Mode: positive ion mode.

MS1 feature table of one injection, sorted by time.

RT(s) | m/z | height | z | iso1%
990 | 535.487 | 4.1e1 | - | -
990 | 525.516 | 3.7e1 | - | -
990 | 702.850 | 3.5e1 | - | -
990 | 741.678 | 2.0e1 | - | -
990 | 102.128 | 1.1e1 | - | -
990 | 339.341 | 9.5e0 | - | -
991 | 522.493 | 6.6e1 | - | -
991 | 563.520 | 5.3e1 | - | -
991 | 708.702 | 3.7e1 | - | -
991 | 566.890 | 3.3e1 | - | -
991 | 634.872 | 2.9e1 | - | -
991 | 313.236 | 1.9e1 | - | -
991 | 565.544 | 6.1e1 | - | -
991 | 637.633 | 6.0e1 | - | -
991 | 563.530 | 5.6e1 | - | -
991 | 541.541 | 3.3e1 | - | -
991 | 147.932 | 2.8e1 | - | -
991 | 283.220 | 1.0e1 | - | -
992 | 605.580 | 6.3e1 | - | -
992 | 678.681 | 6.0e1 | - | -
992 | 571.482 | 3.4e1 | - | -
992 | 714.663 | 3.3e1 | - | -
992 | 657.610 | 2.9e1 | - | -
992 | 756.721 | 1.9e1 | - | -
992 | 543.562 | 1.3e1 | - | -
992 | 112.109 | 1.2e1 | - | -
992 | 799.733 | 1.1e1 | - | -
992 | 520.479 | 4.7e1 | - | -
992 | 668.627 | 4.0e1 | - | -
992 | 684.642 | 4.0e1 | - | -
992 | 736.761 | 2.5e1 | - | -
992 | 669.606 | 2.5e1 | - | -
992 | 493.433 | 2.2e1 | - | -
992 | 685.437 | 2.2e1 | - | -
992 | 100.506 | 1.5e1 | - | -
992 | 411.306 | 1.2e1 | - | -
993 | 674.661 | 5.5e1 | - | -
993 | 615.549 | 4.7e1 | - | -
993 | 670.622 | 4.4e1 | - | -
993 | 514.533 | 3.0e1 | - | -
